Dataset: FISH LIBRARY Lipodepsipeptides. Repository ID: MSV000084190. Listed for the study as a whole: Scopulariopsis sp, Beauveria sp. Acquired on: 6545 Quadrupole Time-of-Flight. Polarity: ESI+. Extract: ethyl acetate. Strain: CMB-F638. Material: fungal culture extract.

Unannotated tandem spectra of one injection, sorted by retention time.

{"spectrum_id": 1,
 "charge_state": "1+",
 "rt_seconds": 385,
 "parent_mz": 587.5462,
 "peakList": [[57.072,1],[293.196,1],[449.152,1],[572.507,3],[587.548,100]]}

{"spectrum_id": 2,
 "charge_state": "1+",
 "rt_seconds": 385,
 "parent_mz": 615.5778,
 "peakList": [[71.084,4],[81.031,2],[242.280,1],[243.285,2],[376.253,8],[377.262,5],[573.357,2],[594.398,1],[594.908,1],[612.156,1],[612.991,1],[615.579,100]]}

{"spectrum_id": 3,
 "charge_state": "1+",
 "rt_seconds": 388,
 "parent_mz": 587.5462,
 "peakList": [[85.102,1],[115.079,5],[234.817,3],[399.723,1],[447.370,3],[570.483,3],[571.492,4],[585.596,1],[587.549,100]]}

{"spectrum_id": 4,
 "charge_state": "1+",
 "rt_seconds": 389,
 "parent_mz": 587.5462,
 "peakList": [[87.044,8],[187.036,3],[415.189,2],[587.547,100]]}

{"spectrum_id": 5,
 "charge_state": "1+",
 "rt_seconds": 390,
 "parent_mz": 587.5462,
 "peakList": [[88.084,3],[182.162,1],[300.986,4],[457.161,2],[527.502,1],[565.388,2],[584.164,1],[584.231,1],[587.545,100]]}

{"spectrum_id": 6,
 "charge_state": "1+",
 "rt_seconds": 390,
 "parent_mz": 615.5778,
 "peakList": [[60.053,5],[87.043,9],[129.985,4],[242.286,2],[375.890,5],[376.250,11],[514.978,1],[536.360,3],[560.002,1],[615.582,100]]}

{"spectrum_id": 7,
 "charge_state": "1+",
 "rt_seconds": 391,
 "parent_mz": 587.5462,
 "peakList": [[57.069,9],[74.021,1],[117.089,4],[222.047,5],[317.116,6],[556.970,1],[565.876,4],[584.167,2],[587.548,100]]}

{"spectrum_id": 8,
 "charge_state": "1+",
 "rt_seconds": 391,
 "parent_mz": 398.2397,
 "peakList": [[129.990,9],[192.174,12],[298.166,2],[313.179,16],[359.189,8],[398.243,100]]}

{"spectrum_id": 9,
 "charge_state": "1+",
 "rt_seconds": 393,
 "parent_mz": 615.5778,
 "peakList": [[59.046,8],[113.130,7],[163.111,1],[207.104,2],[242.286,9],[278.280,2],[283.158,2],[294.189,6],[360.697,5],[376.258,11],[430.816,10],[515.327,4],[532.852,1],[615.576,100]]}

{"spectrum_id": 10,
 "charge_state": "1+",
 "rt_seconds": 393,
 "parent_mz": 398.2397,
 "peakList": [[72.079,18],[74.030,5],[90.973,5],[171.087,12],[230.106,17],[272.236,8],[283.178,29],[328.208,9],[357.186,13],[368.195,3],[384.958,6],[398.239,100]]}

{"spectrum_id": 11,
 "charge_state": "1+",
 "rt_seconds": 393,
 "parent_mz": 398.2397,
 "peakList": [[73.029,7],[91.054,6],[126.979,1],[173.128,6],[283.258,15],[314.187,10],[327.158,6],[371.104,4],[398.238,100]]}

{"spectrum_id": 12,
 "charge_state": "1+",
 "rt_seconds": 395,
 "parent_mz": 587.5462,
 "peakList": [[85.098,4],[208.066,7],[228.171,7],[291.232,6],[456.228,2],[509.405,3],[543.900,2],[570.457,1],[587.548,100]]}

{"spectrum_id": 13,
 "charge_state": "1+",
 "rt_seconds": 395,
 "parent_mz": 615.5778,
 "peakList": [[57.031,2],[57.072,2],[59.048,2],[87.041,9],[138.061,3],[169.965,3],[242.282,8],[376.265,10],[377.267,5],[492.416,2],[546.427,1],[573.352,4],[615.576,100]]}

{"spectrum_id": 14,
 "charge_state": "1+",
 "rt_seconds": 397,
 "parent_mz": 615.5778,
 "peakList": [[57.070,3],[87.041,7],[107.963,5],[234.185,3],[242.279,3],[278.281,5],[284.033,6],[351.874,4],[376.261,6],[377.262,16],[386.377,12],[542.314,3],[573.360,7],[615.577,100]]}

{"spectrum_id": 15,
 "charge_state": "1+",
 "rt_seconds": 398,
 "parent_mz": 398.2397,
 "peakList": [[90.977,4],[129.988,5],[245.145,5],[353.231,9],[383.208,1],[398.241,100]]}

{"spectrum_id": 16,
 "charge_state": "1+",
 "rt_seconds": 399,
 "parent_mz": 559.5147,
 "peakList": [[73.025,8],[89.062,5],[158.961,11],[177.018,8],[283.223,7],[427.273,3],[458.285,2],[489.184,6],[512.137,5],[515.317,17],[516.033,3],[516.319,9],[545.352,7],[559.517,100]]}

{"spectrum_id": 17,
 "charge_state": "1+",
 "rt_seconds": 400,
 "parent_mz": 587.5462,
 "peakList": [[59.050,3],[123.116,1],[196.118,3],[552.392,5],[565.891,4],[587.549,100]]}

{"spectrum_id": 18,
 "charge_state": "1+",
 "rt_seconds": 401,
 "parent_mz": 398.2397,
 "peakList": [[64.979,2],[85.997,15],[90.974,9],[299.174,4],[313.173,3],[326.966,7],[376.434,5],[382.205,4],[398.238,100]]}

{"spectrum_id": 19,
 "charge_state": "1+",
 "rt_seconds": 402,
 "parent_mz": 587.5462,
 "peakList": [[95.081,3],[360.986,9],[370.227,4],[541.458,2],[543.336,2],[545.365,6],[565.364,2],[567.852,5],[572.481,1],[584.332,1],[587.544,100]]}

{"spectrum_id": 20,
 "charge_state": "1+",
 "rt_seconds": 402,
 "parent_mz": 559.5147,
 "peakList": [[57.067,9],[81.027,1],[139.069,3],[149.919,2],[162.057,4],[398.373,4],[457.275,2],[470.317,1],[514.510,4],[515.311,8],[516.331,4],[559.511,100]]}

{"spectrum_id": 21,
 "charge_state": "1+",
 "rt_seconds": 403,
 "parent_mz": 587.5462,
 "peakList": [[57.068,2],[67.014,2],[71.088,5],[86.098,2],[94.037,1],[163.036,2],[280.946,2],[296.128,4],[519.277,1],[543.120,1],[565.388,4],[572.474,1],[584.242,2],[587.548,100]]}

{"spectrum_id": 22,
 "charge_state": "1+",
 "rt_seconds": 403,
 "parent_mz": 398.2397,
 "peakList": [[69.071,10],[129.989,4],[183.047,4],[284.238,5],[313.170,5],[382.229,9],[383.209,3],[398.240,100]]}

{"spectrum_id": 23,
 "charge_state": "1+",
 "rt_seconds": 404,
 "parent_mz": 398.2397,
 "peakList": [[71.981,13],[73.024,2],[89.058,7],[129.990,9],[131.049,8],[212.119,9],[313.175,6],[353.223,4],[396.163,3],[398.239,100]]}

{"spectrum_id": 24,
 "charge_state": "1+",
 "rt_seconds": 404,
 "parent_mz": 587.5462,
 "peakList": [[57.030,6],[125.095,5],[223.144,2],[252.166,6],[309.321,5],[531.370,2],[532.550,1],[541.542,4],[587.547,100]]}

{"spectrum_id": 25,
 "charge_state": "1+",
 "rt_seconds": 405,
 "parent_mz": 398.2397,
 "peakList": [[73.028,3],[85.998,17],[296.187,7],[299.362,2],[313.176,17],[345.080,4],[398.239,100]]}

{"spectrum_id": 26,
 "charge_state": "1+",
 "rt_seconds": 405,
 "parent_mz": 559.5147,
 "peakList": [[57.033,6],[67.023,12],[134.057,11],[138.078,8],[215.091,7],[255.189,6],[303.088,3],[363.284,5],[425.319,8],[457.273,6],[481.916,3],[514.392,9],[515.317,20],[559.514,100]]}

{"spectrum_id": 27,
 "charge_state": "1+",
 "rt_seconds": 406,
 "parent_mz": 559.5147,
 "peakList": [[59.049,8],[185.065,11],[235.208,6],[307.104,5],[350.286,3],[388.445,2],[401.214,5],[457.269,2],[515.311,7],[515.391,2],[516.342,5],[541.453,4],[544.498,4],[559.519,100]]}

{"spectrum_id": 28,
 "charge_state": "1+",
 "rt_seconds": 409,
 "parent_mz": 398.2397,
 "peakList": [[67.016,7],[73.025,1],[90.977,7],[107.082,8],[126.892,10],[129.982,16],[311.195,5],[398.239,100]]}

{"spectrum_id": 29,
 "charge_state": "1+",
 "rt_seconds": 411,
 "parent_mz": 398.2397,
 "peakList": [[67.015,11],[119.088,5],[129.988,9],[189.151,4],[203.168,3],[211.077,6],[253.135,4],[313.175,9],[342.129,5],[354.232,5],[398.240,100]]}

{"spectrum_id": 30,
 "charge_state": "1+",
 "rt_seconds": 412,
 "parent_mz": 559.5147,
 "peakList": [[69.068,13],[85.070,44],[85.093,8],[87.044,27],[149.096,17],[165.091,11],[242.188,18],[263.127,13],[514.402,13],[515.322,13],[516.318,14],[517.276,8],[542.461,18],[559.523,100]]}

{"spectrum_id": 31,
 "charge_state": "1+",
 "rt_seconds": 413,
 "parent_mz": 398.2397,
 "peakList": [[64.978,2],[73.027,6],[85.997,7],[312.275,3],[398.239,100]]}

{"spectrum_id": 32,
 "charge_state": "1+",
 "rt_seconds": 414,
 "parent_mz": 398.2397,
 "peakList": [[69.068,7],[85.996,13],[191.862,4],[327.289,11],[398.243,100]]}

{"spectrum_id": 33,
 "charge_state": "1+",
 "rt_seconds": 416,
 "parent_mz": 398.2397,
 "peakList": [[62.983,12],[85.997,6],[202.158,5],[312.178,11],[328.296,2],[370.135,5],[382.200,3],[384.244,7],[398.240,100]]}

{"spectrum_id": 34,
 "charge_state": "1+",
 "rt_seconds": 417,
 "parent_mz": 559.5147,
 "peakList": [[175.132,11],[243.121,7],[289.023,4],[457.266,5],[469.300,3],[487.199,5],[515.317,12],[515.343,9],[516.324,10],[517.450,3],[540.886,7],[544.501,5],[557.223,3],[559.514,100]]}

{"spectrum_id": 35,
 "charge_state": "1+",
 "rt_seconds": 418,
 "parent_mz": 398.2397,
 "peakList": [[73.027,20],[85.996,2],[89.054,5],[90.973,2],[108.956,1],[273.216,3],[355.208,6],[358.061,5],[380.323,4],[398.243,100]]}

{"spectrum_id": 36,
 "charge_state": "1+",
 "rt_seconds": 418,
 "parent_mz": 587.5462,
 "peakList": [[85.063,10],[89.057,6],[91.052,2],[214.248,5],[317.038,3],[369.325,3],[500.715,2],[549.909,2],[569.491,2],[571.491,4],[572.450,2],[572.525,3],[584.802,1],[587.549,100]]}

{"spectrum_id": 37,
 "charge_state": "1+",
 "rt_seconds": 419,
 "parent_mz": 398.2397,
 "peakList": [[85.995,6],[99.082,8],[129.992,10],[172.113,3],[298.249,1],[340.160,11],[382.201,5],[384.224,7],[398.243,100]]}

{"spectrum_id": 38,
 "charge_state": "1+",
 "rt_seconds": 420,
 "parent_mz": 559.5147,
 "peakList": [[57.069,9],[90.977,5],[105.991,3],[129.984,4],[183.059,6],[282.285,3],[364.179,4],[390.451,22],[431.230,3],[469.315,8],[515.335,3],[543.554,4],[544.485,3],[559.515,100]]}

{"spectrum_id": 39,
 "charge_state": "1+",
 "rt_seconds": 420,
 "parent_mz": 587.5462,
 "peakList": [[57.067,7],[114.111,2],[148.087,1],[229.189,3],[237.155,3],[282.273,2],[337.271,2],[483.473,2],[503.205,1],[543.352,4],[557.826,5],[572.531,1],[585.125,1],[587.546,100]]}

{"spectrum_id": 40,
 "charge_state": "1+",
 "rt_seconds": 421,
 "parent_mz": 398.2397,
 "peakList": [[65.041,3],[73.028,9],[81.029,4],[93.067,12],[129.988,6],[135.080,9],[147.116,10],[281.121,11],[296.204,1],[368.189,3],[384.217,9],[396.286,2],[398.244,100]]}

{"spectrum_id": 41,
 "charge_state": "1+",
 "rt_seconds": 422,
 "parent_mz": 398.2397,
 "peakList": [[132.078,16],[280.115,6],[295.185,5],[311.189,5],[313.169,5],[353.228,2],[398.240,100]]}

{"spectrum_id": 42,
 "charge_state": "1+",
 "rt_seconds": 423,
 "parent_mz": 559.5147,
 "peakList": [[129.987,6],[183.080,4],[264.226,4],[279.251,5],[306.280,3],[322.248,5],[348.262,7],[415.229,3],[508.084,5],[515.329,9],[531.401,4],[532.190,3],[536.874,3],[559.517,100]]}

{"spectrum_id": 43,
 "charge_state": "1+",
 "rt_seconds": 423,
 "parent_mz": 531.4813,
 "peakList": [[83.083,18],[89.012,9],[158.961,14],[173.028,12],[264.276,4],[337.283,6],[395.832,10],[441.078,10],[486.305,18],[497.408,5],[531.483,100]]}

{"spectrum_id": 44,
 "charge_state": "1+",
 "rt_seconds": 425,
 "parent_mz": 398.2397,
 "peakList": [[51.024,52],[51.052,2],[295.182,7],[313.175,16],[315.163,13],[395.833,6],[398.237,100]]}

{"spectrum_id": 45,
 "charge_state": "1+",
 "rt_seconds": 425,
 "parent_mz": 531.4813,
 "peakList": [[73.029,11],[158.961,6],[432.350,8],[448.275,13],[488.405,19],[499.078,24],[516.458,3],[531.478,100]]}

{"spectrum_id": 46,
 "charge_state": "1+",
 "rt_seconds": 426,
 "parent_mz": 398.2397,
 "peakList": [[73.025,9],[189.140,5],[398.241,100]]}

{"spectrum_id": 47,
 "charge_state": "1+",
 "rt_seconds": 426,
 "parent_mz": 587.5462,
 "peakList": [[64.977,5],[77.038,15],[149.096,8],[209.205,1],[402.317,3],[409.235,2],[446.312,9],[504.052,3],[566.476,2],[571.512,4],[573.525,2],[587.549,100]]}

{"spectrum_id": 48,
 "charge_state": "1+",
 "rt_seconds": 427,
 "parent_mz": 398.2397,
 "peakList": [[124.892,3],[291.131,2],[313.170,4],[357.185,4],[383.241,2],[398.238,100]]}

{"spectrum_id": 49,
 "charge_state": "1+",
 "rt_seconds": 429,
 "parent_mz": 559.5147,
 "peakList": [[142.082,17],[183.065,3],[277.261,9],[352.296,14],[357.192,7],[387.332,5],[391.319,4],[396.073,3],[423.150,9],[445.234,5],[457.288,3],[514.332,14],[515.316,19],[559.517,100]]}

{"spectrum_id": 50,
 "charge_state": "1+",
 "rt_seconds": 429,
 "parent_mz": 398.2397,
 "peakList": [[55.053,3],[57.031,10],[85.999,23],[129.984,5],[212.086,6],[302.191,4],[316.303,4],[353.211,5],[398.242,100]]}

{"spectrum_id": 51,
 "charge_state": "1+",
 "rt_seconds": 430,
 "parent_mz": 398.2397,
 "peakList": [[57.033,3],[213.134,7],[298.166,1],[311.177,3],[312.264,1],[340.161,5],[382.196,12],[383.205,5],[398.237,100]]}

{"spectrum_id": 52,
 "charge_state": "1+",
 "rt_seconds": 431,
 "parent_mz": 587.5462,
 "peakList": [[82.951,3],[89.057,2],[107.968,9],[121.071,3],[165.090,4],[259.832,2],[544.351,3],[572.524,1],[585.830,2],[587.545,100]]}

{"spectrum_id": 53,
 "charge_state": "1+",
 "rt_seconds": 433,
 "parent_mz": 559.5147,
 "peakList": [[59.051,9],[60.046,5],[109.981,3],[139.071,5],[205.075,16],[385.194,4],[409.258,7],[431.718,6],[470.305,3],[515.332,10],[516.307,6],[517.333,7],[542.475,2],[559.519,100]]}

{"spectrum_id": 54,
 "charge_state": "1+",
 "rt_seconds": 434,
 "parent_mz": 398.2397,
 "peakList": [[85.995,15],[91.060,11],[160.114,8],[172.105,8],[218.188,8],[242.970,1],[398.240,100]]}

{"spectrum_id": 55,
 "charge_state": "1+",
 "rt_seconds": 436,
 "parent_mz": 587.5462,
 "peakList": [[59.047,6],[129.985,3],[135.835,1],[145.099,7],[217.089,2],[230.991,8],[366.311,8],[408.370,2],[541.345,1],[543.361,3],[543.643,2],[550.533,7],[587.548,100]]}

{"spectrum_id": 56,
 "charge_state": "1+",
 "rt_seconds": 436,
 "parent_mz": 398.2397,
 "peakList": [[67.013,8],[86.001,2],[107.086,4],[109.097,11],[144.076,2],[183.066,5],[314.173,5],[383.214,6],[398.239,100]]}

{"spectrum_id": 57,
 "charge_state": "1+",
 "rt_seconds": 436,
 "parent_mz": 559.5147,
 "peakList": [[59.048,6],[168.077,14],[313.201,6],[343.080,5],[457.278,16],[469.298,5],[473.261,7],[513.327,10],[515.308,9],[515.334,7],[515.452,12],[516.315,6],[536.355,10],[559.515,100]]}

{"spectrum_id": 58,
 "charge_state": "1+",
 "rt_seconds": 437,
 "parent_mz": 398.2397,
 "peakList": [[67.013,7],[91.054,5],[195.094,8],[242.191,9],[383.220,2],[398.240,100]]}

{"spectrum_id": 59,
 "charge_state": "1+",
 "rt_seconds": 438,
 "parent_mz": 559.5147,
 "peakList": [[57.069,18],[85.995,6],[185.787,2],[223.206,3],[241.113,6],[254.240,4],[334.265,4],[457.258,4],[461.223,2],[469.733,3],[515.317,8],[516.325,7],[517.347,5],[559.519,100]]}

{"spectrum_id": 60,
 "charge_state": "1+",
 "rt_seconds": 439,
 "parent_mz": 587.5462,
 "peakList": [[140.066,7],[149.051,14],[253.138,2],[328.308,3],[510.126,2],[543.347,1],[544.351,2],[561.244,3],[585.076,1],[587.547,100]]}
